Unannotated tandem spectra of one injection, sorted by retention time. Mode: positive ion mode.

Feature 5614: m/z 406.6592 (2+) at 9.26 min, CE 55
#,m/z,rel_int
1,56.966,66
2,70.066,30
3,98.976,60
4,116.986,64
5,119.086,85
6,143.002,128
7,161.012,122
8,165.070,72
9,178.078,501
10,179.086,999
11,180.089,163
12,194.049,34

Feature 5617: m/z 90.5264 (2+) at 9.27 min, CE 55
#,m/z,rel_int
1,56.964,106
2,56.966,274
3,59.018,99
4,59.219,99
5,61.246,123
6,62.752,97
7,63.755,119
8,65.039,840
9,71.746,137
10,72.938,133
11,74.837,123
12,87.005,146
13,98.513,180
14,113.964,999
15,115.964,272
16,125.309,104
17,129.366,125
18,131.974,149
19,148.392,126

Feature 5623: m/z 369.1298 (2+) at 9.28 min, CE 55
#,m/z,rel_int
1,56.966,122
2,121.065,49
3,144.033,41
4,146.049,40
5,156.034,32
6,174.044,48
7,178.078,599
8,179.086,999
9,180.089,168
10,190.039,39
11,192.054,153
12,203.687,39
13,210.065,135
14,215.071,39
15,241.054,43
16,273.044,47
17,304.870,31

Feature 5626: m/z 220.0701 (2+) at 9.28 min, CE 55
#,m/z,rel_int
1,178.078,601
2,179.086,999
3,180.089,130
4,183.033,60
5,192.033,831
6,193.037,58
7,194.049,119
8,201.043,36
9,210.044,289
10,212.060,62

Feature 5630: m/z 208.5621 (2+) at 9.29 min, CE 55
#,m/z,rel_int
1,56.966,49
2,107.050,123
3,107.086,31
4,121.065,31
5,152.062,55
6,153.070,238
7,154.018,79
8,165.000,56
9,165.071,44
10,172.028,128
11,178.078,509
12,179.086,716
13,180.089,93
14,181.065,999
15,190.039,45
16,192.033,110
17,194.049,34
18,304.858,33
19,304.879,126

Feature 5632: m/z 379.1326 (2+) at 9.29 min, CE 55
#,m/z,rel_int
1,178.078,750
2,179.086,999
3,180.089,125
4,192.033,281
5,194.049,510
6,210.044,127
7,212.060,282
8,235.076,45
9,238.039,47
10,241.054,53
11,273.043,68

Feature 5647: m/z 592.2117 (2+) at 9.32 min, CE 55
#,m/z,rel_int
1,121.065,271
2,174.023,31
3,178.078,461
4,179.086,999
5,180.089,141
6,192.033,78
7,206.049,35
8,215.049,162
9,216.033,184
10,217.065,52
11,218.049,45
12,233.060,61
13,234.044,103
14,243.044,35
15,259.039,43
16,261.055,188
17,262.039,77
18,279.066,50
19,284.071,39
20,287.034,53
21,305.044,31

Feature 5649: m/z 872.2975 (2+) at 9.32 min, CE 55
#,m/z,rel_int
1,132.081,70
2,144.081,80
3,146.060,383
4,159.092,142
5,178.078,514
6,179.086,999
7,180.089,148
8,188.071,323
9,215.049,331
10,216.033,494
11,218.049,113
12,233.060,90
13,234.044,204
14,243.044,63
15,244.028,58
16,259.039,129
17,261.055,117
18,262.039,228
19,280.049,67
20,287.034,201
21,305.045,137
22,310.050,50

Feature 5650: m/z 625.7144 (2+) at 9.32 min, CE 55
#,m/z,rel_int
1,121.065,153
2,146.060,53
3,178.078,518
4,179.086,999
5,180.089,113
6,188.071,42
7,192.033,31
8,206.049,37
9,215.049,185
10,216.033,259
11,218.049,68
12,233.060,72
13,234.044,139
14,243.045,30
15,259.039,78
16,261.055,109
17,262.039,124
18,280.050,44
19,287.034,73
20,305.045,70

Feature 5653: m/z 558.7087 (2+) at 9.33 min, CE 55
#,m/z,rel_int
1,178.078,590
2,179.086,999
3,180.089,119
4,192.033,218
5,194.049,524
6,195.053,33
7,210.044,102
8,212.060,290
9,235.076,54
10,238.039,62

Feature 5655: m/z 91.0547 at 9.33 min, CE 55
#,m/z,rel_int
1,65.039,170
2,65.904,8
3,71.509,10
4,91.055,999

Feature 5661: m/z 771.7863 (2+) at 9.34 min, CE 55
#,m/z,rel_int
1,121.065,323
2,174.023,32
3,178.078,429
4,179.086,999
5,180.089,104
6,192.033,70
7,206.049,33
8,215.049,205
9,216.033,243
10,217.065,44
11,218.049,54
12,233.060,61
13,234.044,101
14,243.044,47
15,259.039,61
16,261.055,205
17,262.039,115
18,279.065,52
19,280.050,36
20,284.071,35
21,287.034,70
22,305.045,52

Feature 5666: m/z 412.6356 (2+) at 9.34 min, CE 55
#,m/z,rel_int
1,121.065,64
2,130.065,160
3,174.023,65
4,178.078,600
5,179.086,999
6,180.089,113
7,192.033,125
8,206.049,32
9,215.049,126
10,216.034,64
11,217.065,88
12,233.060,44
13,234.044,34
14,235.076,38
15,261.055,192
16,279.065,56
17,284.071,35
18,304.876,35

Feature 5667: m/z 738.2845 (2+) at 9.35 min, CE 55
#,m/z,rel_int
1,178.078,536
2,179.086,999
3,180.089,109
4,192.033,208
5,194.049,518
6,210.044,68
7,212.060,246
8,235.075,63
9,238.039,62
10,241.054,35
11,256.050,33
12,273.044,48
13,360.127,43

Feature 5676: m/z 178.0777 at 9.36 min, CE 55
#,m/z,rel_int
1,152.062,7
2,176.062,7
3,178.078,999

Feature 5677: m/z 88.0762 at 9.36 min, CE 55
#,m/z,rel_int
1,50.021,5
2,68.977,5
3,70.066,14
4,72.045,6
5,72.999,6
6,77.927,6
7,88.076,999

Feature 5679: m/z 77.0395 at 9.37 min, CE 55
#,m/z,rel_int
1,50.016,227
2,51.024,999
3,53.039,148
4,77.039,509

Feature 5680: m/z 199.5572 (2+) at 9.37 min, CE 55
#,m/z,rel_int
1,56.966,95
2,57.071,31
3,69.071,97
4,74.097,37
5,86.097,32
6,98.061,59
7,112.076,87
8,129.102,63
9,163.007,31
10,178.078,958
11,179.086,999
12,180.089,155
13,181.017,60
14,183.033,89
15,192.033,971
16,193.037,76
17,194.049,77
18,210.044,397
19,211.047,37
20,212.059,45
21,233.060,72

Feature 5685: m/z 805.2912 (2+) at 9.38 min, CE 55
#,m/z,rel_int
1,121.065,207
2,146.060,57
3,178.078,515
4,179.086,999
5,180.089,142
6,188.071,65
7,192.033,36
8,206.049,33
9,215.049,207
10,216.033,288
11,217.037,33
12,218.049,82
13,233.060,75
14,234.044,168
15,243.044,38
16,259.039,81
17,261.055,127
18,262.039,142
19,279.065,36
20,280.049,51
21,287.034,119
22,305.045,98

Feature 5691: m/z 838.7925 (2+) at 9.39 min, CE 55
#,m/z,rel_int
1,118.065,85
2,130.065,62
3,144.081,59
4,146.060,290
5,159.092,95
6,165.070,50
7,178.078,529
8,179.086,999
9,180.089,103
10,188.071,232
11,215.049,253
12,216.033,387
13,218.049,99
14,233.060,83
15,234.044,192
16,243.044,53
17,259.039,117
18,261.055,103
19,262.039,172
20,280.049,62
21,287.034,142
22,305.045,110

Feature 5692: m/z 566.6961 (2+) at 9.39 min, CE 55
#,m/z,rel_int
1,165.070,74
2,178.078,630
3,179.086,999
4,180.089,148
5,194.974,36
6,210.021,115
7,236.001,50
8,239.016,39
9,256.100,40
10,269.108,31
11,271.123,42
12,358.089,45

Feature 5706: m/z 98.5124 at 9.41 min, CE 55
#,m/z,rel_int
1,55.055,43
2,56.943,50
3,56.966,999
4,57.936,49
5,70.066,65
6,72.938,170
7,81.070,44
8,87.005,53

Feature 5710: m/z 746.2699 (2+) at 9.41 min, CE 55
#,m/z,rel_int
1,121.065,32
2,165.070,79
3,178.078,694
4,179.086,999
5,180.089,149
6,194.974,41
7,210.021,140
8,236.001,84
9,239.016,47
10,341.062,48
11,358.089,94

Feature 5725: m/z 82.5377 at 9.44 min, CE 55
#,m/z,rel_int
1,55.055,266
2,56.966,999
3,61.036,38
4,61.070,41
5,71.030,364

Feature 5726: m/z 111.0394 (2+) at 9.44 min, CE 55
#,m/z,rel_int
1,59.539,127
2,59.876,122
3,63.574,134
4,66.060,130
5,68.723,119
6,68.745,130
7,68.760,141
8,71.573,138
9,71.637,126
10,71.686,124
11,74.668,133
12,77.794,161
13,77.820,126
14,77.923,127
15,81.124,145
16,88.853,148
17,92.977,131
18,92.986,142
19,105.537,182
20,124.524,118
21,140.804,139
22,202.722,999

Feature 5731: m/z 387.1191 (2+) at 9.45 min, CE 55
#,m/z,rel_int
1,73.029,34
2,149.108,168
3,165.070,38
4,178.078,348
5,179.086,999
6,180.089,57

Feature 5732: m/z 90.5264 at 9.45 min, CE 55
#,m/z,rel_int
1,63.024,34
2,65.039,999
3,66.071,38
4,75.933,35

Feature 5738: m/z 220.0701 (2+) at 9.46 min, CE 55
#,m/z,rel_int
1,178.078,638
2,179.086,999
3,180.089,151
4,181.017,30
5,183.033,67
6,192.033,825
7,193.037,71
8,194.049,122
9,201.044,41
10,202.893,41
11,210.044,328
12,212.060,49
13,233.059,34

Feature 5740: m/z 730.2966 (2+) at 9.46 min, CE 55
#,m/z,rel_int
1,178.078,605
2,179.056,36
3,179.086,999
4,180.089,140
5,196.082,56
6,298.129,31
7,299.113,39

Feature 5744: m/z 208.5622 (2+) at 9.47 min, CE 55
#,m/z,rel_int
1,63.820,53
2,66.311,50
3,68.970,48
4,71.770,50
5,75.863,49
6,107.050,300
7,121.065,73
8,152.062,44
9,153.070,359
10,160.627,45
11,165.000,70
12,165.070,90
13,178.078,593
14,179.087,645
15,180.089,177
16,181.065,999
17,192.033,252
18,193.037,53
19,203.479,64
20,203.491,148
21,304.879,153
22,406.514,48

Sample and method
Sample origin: Bacteroides thetaiotaomicron
Instrument: Thermo Q-Exactive HF
Method: Fmoc-derivatization-LC-HRMS
Strain: ATCC 29148
Material: microbial cells
Treatment: 13C-labelled inulin tracer
Time: 24 h
This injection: sample source: Bacteroides thetaiotaomicron cells
Data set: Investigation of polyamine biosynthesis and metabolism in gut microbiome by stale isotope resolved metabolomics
